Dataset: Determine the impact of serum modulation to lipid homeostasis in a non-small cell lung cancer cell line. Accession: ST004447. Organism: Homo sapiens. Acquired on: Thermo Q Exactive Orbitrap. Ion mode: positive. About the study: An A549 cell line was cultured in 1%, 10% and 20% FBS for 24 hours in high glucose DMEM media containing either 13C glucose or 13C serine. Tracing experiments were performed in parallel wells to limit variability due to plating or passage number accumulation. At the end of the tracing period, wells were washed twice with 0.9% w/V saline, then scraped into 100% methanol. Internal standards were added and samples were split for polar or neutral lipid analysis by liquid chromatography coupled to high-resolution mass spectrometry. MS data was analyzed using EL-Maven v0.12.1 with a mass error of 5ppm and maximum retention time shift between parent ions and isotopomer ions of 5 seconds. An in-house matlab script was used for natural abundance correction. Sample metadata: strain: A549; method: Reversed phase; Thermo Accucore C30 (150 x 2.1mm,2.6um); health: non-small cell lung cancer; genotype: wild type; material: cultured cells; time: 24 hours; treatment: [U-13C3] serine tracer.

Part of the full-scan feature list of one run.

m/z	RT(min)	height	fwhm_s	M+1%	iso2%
607.471	19.93	3.4e5	6	42	-
1186.016	19.93	3.2e5	5	73	39
1212.033	19.93	2.6e5	5	99	34
1207.078	19.93	1.1e5	4	86	-
756.635	19.94	6.3e5	13	57	-
698.593	19.94	2.5e5	12	-	-
595.530	19.94	1.9e5	6	39	-
1238.048	19.94	1.4e5	4	68	-
659.501	19.95	2.2e5	6	40	-
803.577	19.95	1.0e5	6	-	-
706.574	19.95	4.9e5	8	41	-
782.651	19.95	2.3e5	8	54	51
666.602	19.95	1.6e5	12	-	-
667.527	19.96	4.1e5	5	50	-
604.539	19.96	2.3e5	7	-	-
822.638	19.97	8.1e5	11	54	-
732.590	19.97	6.7e5	7	45	-
341.305	19.97	3.3e5	7	-	-
800.672	19.98	4.5e5	9	-	-
714.603	19.98	2.0e5	5	55	-
1244.145	19.98	1.4e5	5	83	-
801.684	19.99	5.5e5	8	-	-
794.604	19.99	4.8e5	18	-	-
854.663	19.99	2.3e5	20	64	-
591.620	19.99	1.9e5	4	-	-
966.262	19.99	1.2e5	6	77	-
626.635	20.00	5.3e5	5	-	-
846.292	20.00	3.7e5	5	76	54
803.693	20.00	2.9e5	8	-	-
665.596	20.00	2.3e5	11	-	-
311.258	20.00	1.3e5	6	-	-
740.619	20.00	1.3e5	3	-	-
672.698	20.00	9.5e4	3	-	-
608.625	20.01	2.2e5	5	-	-
880.677	20.01	1.1e5	12	-	-
917.681	20.01	9.6e4	6	-	-
802.689	20.02	3.0e5	8	-	-
818.698	20.03	7.6e5	10	15	-
770.605	20.03	4.8e5	12	45	-
832.663	20.03	4.0e5	6	57	88
777.646	20.03	2.6e5	12	-	-
792.672	20.03	2.0e5	5	55	89
821.734	20.03	1.5e5	10	-	-
826.176	20.03	1.2e5	5	-	-
1218.362	20.03	1.1e5	3	89	-
804.694	20.03	1.1e5	6	-	-
921.643	20.03	1.1e5	4	-	-
530.312	20.03	9.8e4	41	-	-
893.626	20.04	3.4e5	10	57	-
620.597	20.04	2.4e5	7	46	-
903.654	20.04	1.8e5	10	76	69
826.659	20.04	1.3e5	16	-	-
369.351	20.04	9.5e4	10	-	-
892.540	20.05	9.5e4	5	-	-
844.722	20.06	5.8e5	10	52	18
836.165	20.06	2.2e5	8	83	-
343.295	20.06	1.8e5	221	-	-
629.553	20.06	1.6e5	13	-	-
825.174	20.06	1.5e5	6	-	-
738.623	20.06	1.3e5	9	-	-
602.586	20.06	1.1e5	5	-	-
778.230	20.06	1.1e5	34	-	-
920.645	20.07	1.7e5	13	-	-
646.579	20.07	1.5e5	11	-	-
391.284	20.07	9.5e4	165	-	-
851.252	20.07	9.2e4	32	-	-
664.591	20.08	5.4e5	6	-	-
712.609	20.08	1.8e5	13	-	-
709.651	20.08	1.3e5	4	-	-
332.320	20.08	1.2e5	5	-	-
614.179	20.08	1.0e5	7	-	-
424.363	20.08	1.0e5	37	-	-
922.651	20.08	9.1e4	6	-	-
579.581	20.09	3.7e5	8	42	-
808.668	20.09	2.2e5	6	-	-
702.548	20.09	2.0e5	5	48	-
680.612	20.09	1.4e5	5	-	-
594.581	20.09	1.4e5	8	-	-
394.336	20.09	1.2e5	3	-	-
895.633	20.10	1.7e5	12	-	-
1336.410	20.10	1.6e5	4	95	-
837.239	20.10	9.1e4	10	-	-
800.617	20.12	6.2e5	11	-	-
563.534	20.12	1.5e5	58	-	-
576.535	20.12	1.4e5	5	-	-
553.459	20.12	1.4e5	6	-	-
419.352	20.12	1.1e5	5	-	-
851.638	20.13	4.2e5	13	-	-
475.414	20.13	2.6e5	7	37	-
890.660	20.13	1.6e5	12	53	-
1353.350	20.13	1.6e5	14	-	-
605.511	20.13	1.1e5	6	-	-
240.232	20.13	1.0e5	179	-	-
268.263	20.13	9.2e4	19	-	-
852.640	20.14	4.4e5	9	62	-
668.595	20.14	4.1e5	6	49	37
864.646	20.14	3.3e5	15	-	-
600.556	20.14	2.4e5	8	-	-
596.329	20.14	1.2e5	55	-	-
784.667	20.15	7.2e5	6	57	75
505.509	20.15	5.5e5	29	32	-
838.630	20.15	5.1e5	17	-	-
628.602	20.15	4.5e5	5	49	25
850.633	20.15	4.2e5	6	-	-
918.693	20.15	3.2e5	19	62	-
801.621	20.15	2.9e5	13	-	-
348.201	20.15	2.1e5	154	-	-
806.649	20.15	2.0e5	5	50	-
1354.349	20.16	1.7e5	13	114	60
786.637	20.16	1.3e5	53	-	-
766.655	20.16	1.2e5	7	-	-
682.487	20.16	1.1e5	6	-	-
986.272	20.17	5.5e5	6	36	-
865.650	20.17	2.1e5	16	-	-
796.583	20.17	1.7e5	12	52	-
1352.350	20.17	1.7e5	10	-	-
304.248	20.17	9.3e4	38	-	-
893.682	20.18	7.7e5	11	-	-
782.607	20.18	5.8e5	7	57	20
867.610	20.18	1.3e5	9	-	-
819.685	20.19	2.2e5	9	-	-
839.634	20.20	2.9e5	16	-	-
494.529	20.20	1.2e5	6	-	-
467.446	20.20	1.2e5	13	-	-
780.781	20.20	1.1e5	11	59	-
818.682	20.21	2.3e5	7	-	-
792.685	20.21	1.6e5	8	-	-
794.643	20.21	1.2e5	16	-	-
817.677	20.22	2.2e5	6	-	-
484.472	20.22	1.5e5	14	-	-
498.470	20.22	9.7e4	158	-	-
820.688	20.22	9.2e4	7	-	-
841.246	20.23	1.3e5	2	139	-
642.580	20.23	1.1e5	4	-	-
824.616	20.24	3.6e5	6	75	98
726.625	20.24	1.9e5	10	-	-
762.635	20.24	9.7e4	13	-	-
620.598	20.25	2.4e5	6	59	-
489.478	20.25	1.4e5	29	-	-
602.588	20.25	1.2e5	6	-	-
665.592	20.27	1.2e5	6	-	-
669.543	20.27	1.1e5	7	-	-
810.683	20.28	1.4e5	5	-	-
565.520	20.28	9.1e4	5	-	-
614.576	20.29	2.6e5	5	-	-
1250.128	20.29	2.2e5	4	93	43
796.667	20.29	1.3e5	5	59	70
690.603	20.29	1.3e5	7	-	-
652.533	20.30	7.1e5	5	33	-
626.573	20.30	4.8e5	8	40	-
630.598	20.30	4.0e5	6	-	-
894.695	20.30	3.9e5	26	54	-
659.635	20.30	3.8e5	6	45	-
600.557	20.30	3.5e5	6	40	-
635.552	20.30	1.9e5	4	-	-
605.512	20.30	1.7e5	6	41	-
652.588	20.30	1.6e5	8	-	-
787.606	20.32	1.7e5	30	-	-
990.745	20.33	1.5e5	6	70	42
776.787	20.33	9.8e4	7	-	-
628.551	20.35	2.8e5	11	-	-
838.685	20.36	3.2e5	9	-	-
920.311	20.36	2.2e5	5	80	66
664.625	20.37	9.6e4	5	56	70
634.614	20.38	2.4e5	11	49	-
740.641	20.39	4.5e5	11	58	-
616.603	20.40	1.1e5	7	46	-
688.202	20.41	1.1e5	4	-	-
736.754	20.42	2.3e5	9	45	-
766.656	20.42	2.0e5	9	52	-
878.255	20.42	1.4e5	6	-	-
685.435	20.42	1.2e5	141	-	-
792.672	20.42	1.2e5	11	63	-
322.185	20.42	9.4e4	157	-	-
360.324	20.43	2.4e5	31	-	-
878.756	20.44	2.9e5	5	114	-
849.682	20.45	1.1e5	11	-	-
329.157	20.45	1.0e5	35	-	-
610.626	20.45	9.7e4	5	-	-
716.619	20.45	9.3e4	6	-	-
615.580	20.46	4.6e5	7	41	-
638.656	20.46	1.9e5	7	-	-
310.310	20.46	1.4e5	9	-	-
690.603	20.46	9.5e4	6	-	-
369.352	20.47	3.6e5	9	27	-
563.446	20.47	1.3e5	9	-	-
812.671	20.47	1.1e5	9	-	-
620.599	20.47	9.9e4	11	58	65
664.587	20.47	9.6e4	6	-	-
558.489	20.48	4.2e5	8	39	-
830.711	20.49	3.1e5	11	-	-
798.682	20.49	1.9e5	6	57	76
638.609	20.49	1.4e5	10	48	53
477.464	20.49	1.2e5	29	-	-
820.662	20.49	1.1e5	6	-	-
647.459	20.50	3.9e5	5	38	-
706.744	20.50	3.1e5	8	53	-
547.520	20.50	9.2e4	16	-	-
758.607	20.52	4.1e5	9	52	-
854.709	20.52	1.0e5	6	64	-
856.680	20.53	2.6e5	16	-	-
646.577	20.53	1.7e5	8	37	-
780.589	20.53	1.1e5	9	-	-
651.532	20.53	1.1e5	8	-	-
784.622	20.54	1.1e5	13	-	-
689.717	20.54	1.1e5	8	-	-
823.667	20.60	3.0e5	11	47	49
671.558	20.61	2.8e5	5	40	-
634.614	20.61	1.4e5	6	57	-
855.685	20.61	1.2e5	6	-	-
666.604	20.62	8.3e5	6	40	-
784.666	20.62	5.2e5	9	48	14
603.533	20.62	3.1e5	6	47	-
646.613	20.62	2.3e5	5	41	-
367.321	20.62	1.8e5	6	-	-
808.622	20.62	1.6e5	6	56	-
686.605	20.62	1.5e5	5	48	46
563.542	20.62	1.2e5	4	-	-
682.486	20.62	1.1e5	152	-	-
664.624	20.63	5.1e5	5	46	21
581.551	20.63	4.0e5	5	39	-
598.577	20.63	3.8e5	6	39	-
915.765	20.63	3.7e5	5	157	-
915.265	20.63	2.0e5	5	-	-
857.683	20.63	1.5e5	18	-	-
726.624	20.63	1.0e5	10	-	-
760.619	20.63	1.0e5	9	70	-
642.592	20.64	3.2e5	6	-	-
835.707	20.64	9.6e4	9	-	-
827.673	20.64	9.5e4	19	-	-
577.516	20.65	4.4e5	6	43	-
635.501	20.65	3.3e5	6	40	-
537.525	20.65	2.8e5	6	30	-
661.517	20.65	2.0e5	7	41	-
908.633	20.65	1.0e5	5	-	-
572.560	20.66	3.1e5	6	36	-
642.604	20.66	1.2e5	6	-	-
1216.064	20.66	9.8e4	4	-	-
605.551	20.67	7.9e5	6	43	-
656.583	20.67	6.4e5	11	45	-
339.289	20.67	4.9e5	6	18	-
1274.191	20.67	1.9e5	4	76	-
1242.080	20.67	1.2e5	4	85	-
597.546	20.67	1.1e5	6	-	-
623.562	20.67	9.2e4	4	-	-
537.572	20.67	3.4e5	5	34	-
577.566	20.67	3.3e5	18	40	-
636.656	20.67	3.1e5	5	-	-
994.329	20.67	2.0e5	6	94	85
668.620	20.67	1.8e5	6	52	-
1332.322	20.67	1.0e5	4	75	-
654.667	20.68	8.3e5	5	-	-
676.648	20.68	2.5e5	6	-	-
693.628	20.68	2.0e5	6	57	-
619.652	20.68	1.9e5	5	39	-
700.730	20.68	1.5e5	5	51	-
838.713	20.68	1.2e5	5	74	110
801.656	20.69	1.9e5	18	-	-
482.954	20.69	1.0e5	6	-	-
762.597	20.70	1.5e5	26	-	-
800.653	20.73	3.7e5	23	-	-
828.649	20.73	2.8e5	8	70	-
830.662	20.73	2.4e5	24	50	-
945.809	20.76	1.4e5	5	57	-
940.853	20.77	1.3e5	7	74	-
822.827	20.77	1.0e5	9	-	-
952.274	20.79	2.3e5	5	133	-
632.636	20.79	1.4e5	6	-	-
878.663	20.79	1.2e5	7	63	72
633.639	20.79	1.1e5	4	-	-
634.641	20.79	9.8e4	4	-	-
876.684	20.80	1.4e5	21	-	-
834.680	20.81	8.2e5	5	59	95
624.620	20.81	5.9e5	5	35	-
644.595	20.81	3.5e5	7	49	61
794.687	20.81	3.0e5	6	60	66
652.624	20.81	1.1e5	6	66	74
604.603	20.82	4.6e5	7	52	45
674.644	20.83	1.3e5	5	-	-
830.710	20.86	1.2e5	4	-	-
419.315	20.86	1.0e5	219	-	-
802.634	20.89	3.0e5	16	70	-
863.697	20.89	1.9e5	12	48	64
522.561	20.89	1.5e5	5	-	-
896.710	20.90	8.3e5	17	-	-
922.717	20.90	1.9e5	12	-	-
804.704	20.90	1.5e5	3	-	-
918.694	20.90	1.3e5	13	73	-
759.572	20.90	9.7e4	12	-	-
802.669	20.91	8.3e5	13	-	-
853.652	20.91	4.6e5	6	-	-
503.493	20.91	2.0e5	26	-	-
620.577	20.91	2.0e5	5	39	-
938.838	20.91	1.6e5	6	-	-
830.658	20.91	1.1e5	15	-	-
876.636	20.91	1.0e5	5	-	-
847.675	20.91	9.8e4	6	-	-
854.654	20.92	6.9e5	6	51	-
840.691	20.92	6.4e5	11	-	-
852.647	20.92	5.0e5	6	-	-
776.653	20.92	3.2e5	12	50	-
814.688	20.92	2.9e5	12	-	-
892.677	20.92	2.7e5	13	56	-
818.830	20.92	9.7e4	7	-	-
897.713	20.93	4.3e5	19	30	-
1068.346	20.93	2.1e5	5	102	93
762.600	20.93	1.2e5	12	-	-
652.651	20.94	2.4e5	5	33	-
866.661	20.94	2.0e5	13	62	-
744.591	20.94	1.0e5	16	69	-
905.668	20.94	9.7e4	8	-	-
630.618	20.95	7.1e5	6	43	33
852.683	20.95	6.9e5	12	48	15
872.701	20.95	6.0e5	13	21	-
803.672	20.95	4.0e5	12	31	-
526.501	20.95	2.2e5	93	-	-
670.610	20.96	6.8e5	6	55	34
989.283	20.96	3.0e5	6	179	-
878.699	20.96	2.2e5	12	51	-
355.368	20.96	1.1e5	239	-	-
789.685	20.96	1.0e5	2	-	-
839.185	20.96	9.9e4	8	-	-
895.640	20.97	2.1e5	13	71	66
906.672	20.97	1.1e5	16	71	-
804.640	20.98	3.6e5	16	42	-
778.801	20.98	2.3e5	8	54	-
946.724	20.98	1.1e5	13	-	-
630.332	20.99	1.7e5	132	-	-
637.623	20.99	1.5e5	5	-	-
922.660	20.99	1.3e5	12	-	-
841.694	20.99	1.3e5	5	-	-
628.586	20.99	1.2e5	6	-	-
654.602	20.99	1.2e5	10	-	-
819.667	21.00	2.0e5	15	-	-
638.627	21.00	1.1e5	6	-	-
329.157	21.01	9.5e4	121	-	-
663.647	21.02	1.2e5	5	-	-
768.671	21.03	4.4e5	9	49	16
664.651	21.03	1.7e5	6	-	-
662.644	21.03	1.6e5	6	-	-
661.538	21.03	1.1e5	6	-	-
818.664	21.04	3.5e5	20	-	-
533.541	21.05	3.9e5	27	-	-
624.629	21.05	1.9e5	7	49	56
822.673	21.06	3.5e5	21	-	-
551.483	21.06	1.1e5	86	-	-
894.695	21.08	4.5e5	14	60	-
534.544	21.08	1.6e5	26	-	-
1026.793	21.10	4.2e5	5	122	-
1026.292	21.10	1.9e5	5	-	-
748.791	21.11	3.0e5	8	45	-
826.713	21.11	1.0e5	5	-	-
650.635	21.12	5.6e5	6	39	-
688.621	21.13	4.1e5	5	59	98
283.263	21.13	1.9e5	8	-	-
908.792	21.13	9.6e4	6	-	-
638.636	21.14	3.7e5	5	33	-
621.628	21.14	2.1e5	6	43	-
619.621	21.14	1.3e5	8	-	-
620.624	21.14	1.2e5	6	-	-
658.611	21.15	2.2e5	6	53	63
561.486	21.15	1.9e5	6	36	-
816.650	21.15	1.3e5	8	-	-
556.531	21.16	7.1e5	7	30	-
636.629	21.16	5.9e5	6	49	-
618.618	21.18	2.4e5	8	-	-
1142.367	21.18	1.7e5	6	95	94
510.479	21.18	1.5e5	67	-	-
817.655	21.19	2.4e5	9	-	-
1319.380	21.19	9.3e4	2	57	-
812.698	21.20	4.8e5	7	39	-
369.351	21.22	1.1e5	14	-	-
820.725	21.23	2.2e5	15	26	-
856.723	21.24	2.6e5	5	67	64
880.711	21.24	1.1e5	5	-	-
1063.300	21.26	1.8e5	6	193	-
694.634	21.27	2.7e5	8	48	-
634.650	21.27	1.7e5	5	53	-
885.714	21.27	1.5e5	18	-	-
934.880	21.28	1.1e5	6	62	-
271.115	21.28	9.6e4	161	-	-
864.875	21.29	9.3e4	15	-	-
607.566	21.30	6.0e5	6	39	-
587.585	21.30	2.1e5	5	34	-
572.523	21.30	1.1e5	20	-	-
647.559	21.31	8.3e5	6	38	8
684.614	21.31	6.6e5	9	41	9
341.305	21.31	3.4e5	6	23	-
856.680	21.31	1.8e5	7	54	-
663.532	21.31	9.1e4	6	-	-
668.619	21.32	4.9e5	9	48	-
517.509	21.32	1.7e5	22	-	-
660.655	21.32	1.3e5	6	-	-
689.569	21.32	1.2e5	11	-	-
658.650	21.32	1.1e5	5	-	-
676.660	21.33	3.2e5	6	-	-
677.664	21.33	2.5e5	6	-	-
884.710	21.33	1.9e5	21	-	-
673.574	21.33	1.7e5	9	52	-
583.566	21.34	5.9e5	5	34	-
